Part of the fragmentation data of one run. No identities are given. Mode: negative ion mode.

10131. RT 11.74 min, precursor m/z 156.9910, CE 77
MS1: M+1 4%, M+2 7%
- LARGE (over 30%): 59.0140
- MEDIUM (5 to 30%): 46.0696 / 114.0472 / 114.9350

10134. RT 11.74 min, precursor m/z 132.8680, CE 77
- LARGE (over 30%): 132.8682
- MEDIUM (5 to 30%): 42.9832 / 97.9317 / 115.0042

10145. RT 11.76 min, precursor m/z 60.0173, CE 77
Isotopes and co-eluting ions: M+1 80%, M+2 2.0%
- LARGE (over 30%): 60.0173

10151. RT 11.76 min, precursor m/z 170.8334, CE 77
- LARGE (over 30%): 45.7517 / 55.2388 / 112.5893 / 129.6255 / 170.8339

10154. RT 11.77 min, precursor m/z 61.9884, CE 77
- LARGE (over 30%): 61.9885
- MEDIUM (5 to 30%): 45.9935

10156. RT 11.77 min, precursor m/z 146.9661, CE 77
- LARGE (over 30%): 61.9884
- SMALL (up to 5%): 45.9936

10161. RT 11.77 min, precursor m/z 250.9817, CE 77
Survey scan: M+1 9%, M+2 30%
- LARGE (over 30%): 61.6532 / 65.3613 / 99.5807 / 122.5875 / 190.2316 / 216.5315

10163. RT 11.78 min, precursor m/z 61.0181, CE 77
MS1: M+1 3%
- LARGE (over 30%): 61.0182

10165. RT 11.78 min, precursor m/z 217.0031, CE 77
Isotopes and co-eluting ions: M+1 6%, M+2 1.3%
- LARGE (over 30%): 59.0139
- MEDIUM (5 to 30%): 174.9927 / 217.0038
- SMALL (up to 5%): 50.4948 / 104.5237 / 194.3073

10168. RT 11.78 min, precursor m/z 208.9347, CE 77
- LARGE (over 30%): 78.6252 / 80.6304 / 94.4409 / 114.9281 / 155.5294 / 204.9090

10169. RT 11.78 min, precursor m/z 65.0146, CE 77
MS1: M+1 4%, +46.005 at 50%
- LARGE (over 30%): 65.0146
- MEDIUM (5 to 30%): 42.5758

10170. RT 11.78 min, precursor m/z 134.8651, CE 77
- LARGE (over 30%): 99.9260 / 134.8661

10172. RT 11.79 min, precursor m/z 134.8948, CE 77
- LARGE (over 30%): 134.8949
- MEDIUM (5 to 30%): 99.9259

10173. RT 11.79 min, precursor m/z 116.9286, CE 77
- LARGE (over 30%): 99.9259 / 116.9288
- MEDIUM (5 to 30%): 73.0298

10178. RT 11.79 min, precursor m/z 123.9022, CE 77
- LARGE (over 30%): 123.9024
- MEDIUM (5 to 30%): 47.9516

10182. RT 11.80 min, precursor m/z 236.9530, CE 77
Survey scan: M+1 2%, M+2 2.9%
- LARGE (over 30%): 99.9259 / 116.9287
- SMALL (up to 5%): 76.9705 / 100.9341 / 162.9168 / 177.9032

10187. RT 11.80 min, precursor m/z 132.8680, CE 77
- LARGE (over 30%): 132.8680
- MEDIUM (5 to 30%): 115.0043

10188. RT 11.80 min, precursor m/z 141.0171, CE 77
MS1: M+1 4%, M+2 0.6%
- LARGE (over 30%): 59.0142 / 60.0174
- MEDIUM (5 to 30%): 89.9260

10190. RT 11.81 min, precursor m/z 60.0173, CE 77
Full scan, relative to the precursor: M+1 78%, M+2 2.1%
- LARGE (over 30%): 60.0173

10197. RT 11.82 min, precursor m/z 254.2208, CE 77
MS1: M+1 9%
- LARGE (over 30%): 254.2215
- MEDIUM (5 to 30%): 50.9346 / 105.0972 / 177.8746

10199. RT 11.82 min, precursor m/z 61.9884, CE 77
- LARGE (over 30%): 61.9885
- MEDIUM (5 to 30%): 45.9935

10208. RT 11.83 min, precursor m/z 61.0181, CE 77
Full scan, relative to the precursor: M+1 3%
- LARGE (over 30%): 61.0182

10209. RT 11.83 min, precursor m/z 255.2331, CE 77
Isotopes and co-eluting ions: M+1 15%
- LARGE (over 30%): 255.2331
- SMALL (up to 5%): 154.9482

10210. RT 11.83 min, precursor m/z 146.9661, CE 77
- LARGE (over 30%): 61.9884
- SMALL (up to 5%): 45.9935

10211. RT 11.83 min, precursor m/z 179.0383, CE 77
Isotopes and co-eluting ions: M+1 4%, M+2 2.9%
- LARGE (over 30%): 59.8892 / 61.6029 / 95.8427

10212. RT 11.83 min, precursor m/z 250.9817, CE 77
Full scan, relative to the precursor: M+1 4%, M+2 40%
- LARGE (over 30%): 52.4847 / 94.9030 / 110.0544 / 185.6108 / 214.4394 / 218.4844 / 224.0018

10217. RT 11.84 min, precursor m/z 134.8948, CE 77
- LARGE (over 30%): 134.8948
- MEDIUM (5 to 30%): 99.9259
- SMALL (up to 5%): 49.0421 / 62.0922

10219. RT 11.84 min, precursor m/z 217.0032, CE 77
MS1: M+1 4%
- LARGE (over 30%): 59.0139
- MEDIUM (5 to 30%): 174.9923 / 217.0040
- SMALL (up to 5%): 109.8362

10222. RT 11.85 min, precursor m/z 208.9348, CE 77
- LARGE (over 30%): 49.3926 / 52.3497 / 58.6503 / 91.0941 / 118.3881

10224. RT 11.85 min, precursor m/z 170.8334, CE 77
- LARGE (over 30%): 51.1925 / 53.6223 / 87.7920 / 106.3715 / 120.6447 / 170.8329

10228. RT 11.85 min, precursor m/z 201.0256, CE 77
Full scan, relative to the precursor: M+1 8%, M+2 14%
- LARGE (over 30%): 59.0139
- MEDIUM (5 to 30%): 157.0361
- SMALL (up to 5%): 195.2209 / 201.0265

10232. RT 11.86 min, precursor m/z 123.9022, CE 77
- LARGE (over 30%): 123.9022
- MEDIUM (5 to 30%): 93.8996

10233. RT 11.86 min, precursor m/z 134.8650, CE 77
- LARGE (over 30%): 99.9259 / 134.8666

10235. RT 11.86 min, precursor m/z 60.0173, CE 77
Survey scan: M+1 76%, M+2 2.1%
- LARGE (over 30%): 60.0173

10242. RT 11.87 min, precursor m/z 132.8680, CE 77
- LARGE (over 30%): 132.8681
- MEDIUM (5 to 30%): 97.9310 / 115.0037

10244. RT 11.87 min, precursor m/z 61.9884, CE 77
- LARGE (over 30%): 61.9884
- MEDIUM (5 to 30%): 45.9935

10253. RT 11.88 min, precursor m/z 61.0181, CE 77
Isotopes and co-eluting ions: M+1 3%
- LARGE (over 30%): 61.0181

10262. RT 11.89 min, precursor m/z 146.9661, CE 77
- LARGE (over 30%): 61.9884
- SMALL (up to 5%): 45.9935

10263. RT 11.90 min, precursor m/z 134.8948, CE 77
- LARGE (over 30%): 134.8949
- MEDIUM (5 to 30%): 99.9259

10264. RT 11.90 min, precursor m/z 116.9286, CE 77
- LARGE (over 30%): 73.0296 / 99.9260 / 116.9287
- SMALL (up to 5%): 99.0090

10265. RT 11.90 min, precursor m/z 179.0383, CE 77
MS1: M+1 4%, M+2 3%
- LARGE (over 30%): 43.6872 / 54.8818 / 63.1798 / 94.9063

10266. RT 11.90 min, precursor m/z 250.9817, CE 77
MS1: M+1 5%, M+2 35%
- LARGE (over 30%): 62.0493 / 183.9372 / 195.1800 / 229.2291

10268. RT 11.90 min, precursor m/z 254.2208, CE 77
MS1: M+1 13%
- LARGE (over 30%): 70.4240 / 254.2216
- MEDIUM (5 to 30%): 57.2603 / 82.9788 / 113.1923 / 136.2595 / 147.0050 / 150.4567

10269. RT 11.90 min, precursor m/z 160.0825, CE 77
- LARGE (over 30%): 58.9484 / 90.0585 / 98.0622 / 151.0648 / 160.0833

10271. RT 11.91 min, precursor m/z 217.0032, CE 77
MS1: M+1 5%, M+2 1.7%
- LARGE (over 30%): 59.0139
- MEDIUM (5 to 30%): 174.9925 / 217.0023

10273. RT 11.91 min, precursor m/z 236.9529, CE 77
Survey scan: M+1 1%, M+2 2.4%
- LARGE (over 30%): 99.9260 / 116.9287
- MEDIUM (5 to 30%): 100.9337 / 162.9163
- SMALL (up to 5%): 74.9388 / 76.9705 / 144.9059

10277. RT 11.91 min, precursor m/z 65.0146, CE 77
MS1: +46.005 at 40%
- LARGE (over 30%): 65.0146
- MEDIUM (5 to 30%): 49.4255

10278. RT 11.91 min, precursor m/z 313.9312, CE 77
- LARGE (over 30%): 61.9885
- MEDIUM (5 to 30%): 58.6529 / 69.8172 / 75.5883 / 81.3941 / 85.7558 / 94.9150 / 156.5667 / 160.8926 / 236.6238

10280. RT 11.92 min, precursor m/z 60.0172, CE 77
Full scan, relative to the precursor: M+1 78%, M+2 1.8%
- LARGE (over 30%): 60.0173

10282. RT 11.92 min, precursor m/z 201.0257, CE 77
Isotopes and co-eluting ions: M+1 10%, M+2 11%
- LARGE (over 30%): 59.0139
- MEDIUM (5 to 30%): 157.0358 / 201.0258
- SMALL (up to 5%): 93.5628

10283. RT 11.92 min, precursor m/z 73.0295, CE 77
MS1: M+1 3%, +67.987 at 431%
- LARGE (over 30%): 73.0296

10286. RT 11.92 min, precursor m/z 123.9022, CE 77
- LARGE (over 30%): 123.9025
- MEDIUM (5 to 30%): 43.3722 / 47.2664 / 59.3828 / 68.8283 / 75.1913 / 79.8520 / 94.0301 / 119.4966

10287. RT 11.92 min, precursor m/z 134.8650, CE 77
- LARGE (over 30%): 99.9259 / 134.8663
- MEDIUM (5 to 30%): 55.0463 / 104.0025

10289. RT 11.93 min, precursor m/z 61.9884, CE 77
- LARGE (over 30%): 61.9885
- MEDIUM (5 to 30%): 45.9935

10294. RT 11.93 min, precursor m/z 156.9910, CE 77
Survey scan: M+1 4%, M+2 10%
- LARGE (over 30%): 59.0139
- MEDIUM (5 to 30%): 49.9007

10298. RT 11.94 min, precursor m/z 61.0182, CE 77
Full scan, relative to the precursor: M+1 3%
- LARGE (over 30%): 61.0182

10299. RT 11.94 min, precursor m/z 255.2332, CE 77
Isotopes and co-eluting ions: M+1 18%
- LARGE (over 30%): 255.2331
- SMALL (up to 5%): 139.6339

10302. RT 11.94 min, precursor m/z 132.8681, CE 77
- LARGE (over 30%): 132.8681
- MEDIUM (5 to 30%): 71.0141 / 97.9315 / 115.0038

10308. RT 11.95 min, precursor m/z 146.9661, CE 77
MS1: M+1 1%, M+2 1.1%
- LARGE (over 30%): 61.9885
- SMALL (up to 5%): 45.9935

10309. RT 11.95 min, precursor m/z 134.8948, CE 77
- LARGE (over 30%): 134.8949
- MEDIUM (5 to 30%): 99.9260
- SMALL (up to 5%): 86.0657

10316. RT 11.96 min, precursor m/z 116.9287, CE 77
- LARGE (over 30%): 73.0296
- MEDIUM (5 to 30%): 99.0090 / 116.9288

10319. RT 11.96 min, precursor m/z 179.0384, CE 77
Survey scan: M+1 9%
- LARGE (over 30%): 60.1246 / 79.2745 / 93.9654 / 123.4006 / 158.9250 / 177.1147

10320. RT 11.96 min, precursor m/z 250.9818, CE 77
- LARGE (over 30%): 53.1496 / 77.0652 / 189.0253 / 231.4076

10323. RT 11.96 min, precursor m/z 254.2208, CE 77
- LARGE (over 30%): 61.9416 / 150.8372 / 206.2497 / 254.2211

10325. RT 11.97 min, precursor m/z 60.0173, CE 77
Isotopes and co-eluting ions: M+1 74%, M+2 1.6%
- LARGE (over 30%): 60.0173

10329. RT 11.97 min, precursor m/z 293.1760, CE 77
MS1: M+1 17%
- LARGE (over 30%): 220.1472 / 221.1549 / 236.1051
- MEDIUM (5 to 30%): 60.0601

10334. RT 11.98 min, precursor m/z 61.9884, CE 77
- LARGE (over 30%): 61.9885
- MEDIUM (5 to 30%): 45.9935

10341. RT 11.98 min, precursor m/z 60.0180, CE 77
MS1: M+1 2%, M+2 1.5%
- LARGE (over 30%): 60.0173

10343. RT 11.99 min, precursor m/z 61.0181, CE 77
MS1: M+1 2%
- LARGE (over 30%): 61.0182

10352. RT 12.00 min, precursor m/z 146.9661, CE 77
- LARGE (over 30%): 61.9885
- SMALL (up to 5%): 45.9937

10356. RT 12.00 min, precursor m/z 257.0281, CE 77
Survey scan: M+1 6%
- LARGE (over 30%): 73.0297 / 117.0195
- MEDIUM (5 to 30%): 59.3846 / 125.6168 / 145.2081 / 200.6251

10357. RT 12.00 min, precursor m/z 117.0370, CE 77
- LARGE (over 30%): 73.0296
- MEDIUM (5 to 30%): 99.0089

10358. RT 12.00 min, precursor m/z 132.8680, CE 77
- LARGE (over 30%): 132.8681
- MEDIUM (5 to 30%): 57.5942 / 74.3232 / 92.8479 / 115.0046

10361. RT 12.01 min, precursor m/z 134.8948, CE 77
- LARGE (over 30%): 134.8949
- MEDIUM (5 to 30%): 99.9259
- SMALL (up to 5%): 91.0005 / 98.0285

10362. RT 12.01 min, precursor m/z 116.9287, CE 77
- LARGE (over 30%): 73.0296
- MEDIUM (5 to 30%): 99.0089

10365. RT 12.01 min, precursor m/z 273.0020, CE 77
- LARGE (over 30%): 99.9259 / 116.9286
- MEDIUM (5 to 30%): 117.0192 / 149.9519 / 172.9760 / 203.1004 / 255.1354

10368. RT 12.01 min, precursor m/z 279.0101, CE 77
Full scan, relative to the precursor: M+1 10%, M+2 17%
- LARGE (over 30%): 73.0296 / 117.0197
- MEDIUM (5 to 30%): 52.4332 / 57.7061 / 65.7984 / 126.2633 / 189.3665

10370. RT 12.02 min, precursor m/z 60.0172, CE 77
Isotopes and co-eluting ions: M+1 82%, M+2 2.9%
- LARGE (over 30%): 60.0173

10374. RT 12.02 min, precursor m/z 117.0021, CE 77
- LARGE (over 30%): 73.0296
- MEDIUM (5 to 30%): 99.0089

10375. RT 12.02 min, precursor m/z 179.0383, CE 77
- LARGE (over 30%): 44.5367 / 69.4331 / 76.6084 / 83.4128 / 85.5658 / 94.9712 / 117.3843 / 150.3788 / 158.1130

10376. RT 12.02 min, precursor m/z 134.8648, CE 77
- LARGE (over 30%): 99.9259 / 134.8665
- MEDIUM (5 to 30%): 64.0733 / 89.0294 / 94.0223 / 100.9900

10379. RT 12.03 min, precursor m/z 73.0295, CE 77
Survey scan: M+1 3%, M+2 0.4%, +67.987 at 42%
- LARGE (over 30%): 73.0296

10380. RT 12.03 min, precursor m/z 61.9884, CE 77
- LARGE (over 30%): 61.9885
- MEDIUM (5 to 30%): 45.9935

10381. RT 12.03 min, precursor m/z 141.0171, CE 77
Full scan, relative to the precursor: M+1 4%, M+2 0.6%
- LARGE (over 30%): 59.0139

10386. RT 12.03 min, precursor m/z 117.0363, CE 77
- LARGE (over 30%): 73.0296
- MEDIUM (5 to 30%): 99.0089

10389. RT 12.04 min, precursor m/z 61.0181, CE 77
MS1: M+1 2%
- LARGE (over 30%): 61.0181
- SMALL (up to 5%): 40.9917

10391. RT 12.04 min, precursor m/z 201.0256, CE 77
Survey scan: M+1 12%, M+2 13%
- LARGE (over 30%): 59.0139
- MEDIUM (5 to 30%): 157.0364 / 201.0266
- SMALL (up to 5%): 105.9154

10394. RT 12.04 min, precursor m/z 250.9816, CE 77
- LARGE (over 30%): 55.9578 / 76.0333 / 83.0283 / 126.8460 / 176.1976 / 221.1041

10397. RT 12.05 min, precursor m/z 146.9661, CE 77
- LARGE (over 30%): 61.9884

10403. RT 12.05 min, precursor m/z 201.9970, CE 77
- LARGE (over 30%): 59.0139 / 61.9886 / 117.0198
- MEDIUM (5 to 30%): 64.6676 / 66.5586 / 77.2208 / 81.1353 / 82.3113

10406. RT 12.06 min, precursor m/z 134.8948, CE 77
- LARGE (over 30%): 134.8949
- MEDIUM (5 to 30%): 99.9258

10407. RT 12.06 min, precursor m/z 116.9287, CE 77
- LARGE (over 30%): 73.0296
- MEDIUM (5 to 30%): 99.0089 / 116.9288
- SMALL (up to 5%): 99.9259

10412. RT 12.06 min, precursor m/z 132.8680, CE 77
- LARGE (over 30%): 132.8679
- MEDIUM (5 to 30%): 58.0794 / 87.0081 / 90.0550 / 100.8534 / 115.0038

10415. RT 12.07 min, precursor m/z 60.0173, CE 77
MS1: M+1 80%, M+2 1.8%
- LARGE (over 30%): 60.0173

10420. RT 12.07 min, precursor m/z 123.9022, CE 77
- LARGE (over 30%): 123.9021
- MEDIUM (5 to 30%): 45.2026 / 53.5969 / 67.0910

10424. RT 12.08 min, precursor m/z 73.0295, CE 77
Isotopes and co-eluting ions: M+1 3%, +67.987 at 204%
- LARGE (over 30%): 73.0296

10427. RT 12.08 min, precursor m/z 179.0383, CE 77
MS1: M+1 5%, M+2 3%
- LARGE (over 30%): 52.5837 / 65.6700 / 87.2517 / 115.0703 / 122.6102 / 148.7102

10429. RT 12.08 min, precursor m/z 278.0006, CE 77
- LARGE (over 30%): 52.1391 / 52.8173 / 58.7929 / 88.4023 / 96.3301 / 123.9456 / 136.4870

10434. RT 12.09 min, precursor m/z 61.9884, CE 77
- LARGE (over 30%): 61.9884
- MEDIUM (5 to 30%): 45.9935

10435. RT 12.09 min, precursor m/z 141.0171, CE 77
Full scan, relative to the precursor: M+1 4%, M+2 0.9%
- LARGE (over 30%): 59.0139

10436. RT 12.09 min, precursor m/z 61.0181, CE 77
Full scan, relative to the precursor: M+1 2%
- LARGE (over 30%): 61.0181
- SMALL (up to 5%): 40.9079

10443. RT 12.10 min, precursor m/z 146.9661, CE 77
- LARGE (over 30%): 61.9885
- SMALL (up to 5%): 45.9936

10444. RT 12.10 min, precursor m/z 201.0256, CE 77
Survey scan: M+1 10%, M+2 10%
- LARGE (over 30%): 59.0139
- MEDIUM (5 to 30%): 157.0366 / 201.0266
- SMALL (up to 5%): 123.9009 / 139.8146

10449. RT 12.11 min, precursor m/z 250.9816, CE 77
- LARGE (over 30%): 53.8214 / 53.8661 / 58.2844 / 63.8622 / 212.3136 / 245.6532

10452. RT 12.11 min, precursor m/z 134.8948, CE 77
- LARGE (over 30%): 134.8949
- MEDIUM (5 to 30%): 99.9260
- SMALL (up to 5%): 53.9719 / 79.9267

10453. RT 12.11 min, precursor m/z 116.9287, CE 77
- LARGE (over 30%): 73.0296 / 116.9287
- MEDIUM (5 to 30%): 99.0089 / 99.9259

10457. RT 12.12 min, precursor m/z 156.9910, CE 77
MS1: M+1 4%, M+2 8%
- LARGE (over 30%): 59.0139
- MEDIUM (5 to 30%): 47.4851 / 47.6726 / 49.4389 / 71.9328 / 97.9313 / 99.6058 / 119.7787

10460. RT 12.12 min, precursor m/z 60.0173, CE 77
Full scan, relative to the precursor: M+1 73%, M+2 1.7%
- LARGE (over 30%): 60.0173

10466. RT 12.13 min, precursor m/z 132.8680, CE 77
- LARGE (over 30%): 132.8679
- MEDIUM (5 to 30%): 70.0991 / 71.0138 / 97.9313 / 97.9877 / 115.0040 / 115.1540
- SMALL (up to 5%): 48.9509

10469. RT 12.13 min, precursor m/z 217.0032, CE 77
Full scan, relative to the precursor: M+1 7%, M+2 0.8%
- LARGE (over 30%): 59.0139 / 174.9927
- MEDIUM (5 to 30%): 116.9290 / 217.0023

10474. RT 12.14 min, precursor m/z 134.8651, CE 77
- LARGE (over 30%): 99.9259 / 134.8665
- SMALL (up to 5%): 51.0472 / 61.0862

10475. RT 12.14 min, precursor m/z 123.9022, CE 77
- LARGE (over 30%): 123.9022
- MEDIUM (5 to 30%): 45.6279 / 78.2591 / 94.0295

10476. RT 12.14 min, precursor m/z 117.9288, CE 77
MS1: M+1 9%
- LARGE (over 30%): 100.9262 / 117.9288
- MEDIUM (5 to 30%): 48.4943 / 53.2754 / 65.6003 / 74.0330 / 74.4139 / 98.6770 / 107.7512

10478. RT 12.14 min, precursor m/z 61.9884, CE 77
- LARGE (over 30%): 61.9884
- MEDIUM (5 to 30%): 45.9935

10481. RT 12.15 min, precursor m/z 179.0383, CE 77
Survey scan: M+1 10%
- LARGE (over 30%): 40.9257 / 43.5002 / 68.9090 / 166.6472

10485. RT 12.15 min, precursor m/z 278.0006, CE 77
- LARGE (over 30%): 50.2519 / 51.5641 / 54.0553 / 70.0945 / 123.7687 / 168.1508

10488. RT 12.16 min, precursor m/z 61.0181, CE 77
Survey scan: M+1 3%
- LARGE (over 30%): 61.0181

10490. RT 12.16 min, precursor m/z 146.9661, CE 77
- LARGE (over 30%): 61.9884
- SMALL (up to 5%): 45.9937

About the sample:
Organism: Escherichia coli
Mass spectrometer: Thermo Orbitrap Exploris 240
Dose: 4x MIC
Time: 2 h
Strain: clinical isolate
Material: bacterial cell pellet
Data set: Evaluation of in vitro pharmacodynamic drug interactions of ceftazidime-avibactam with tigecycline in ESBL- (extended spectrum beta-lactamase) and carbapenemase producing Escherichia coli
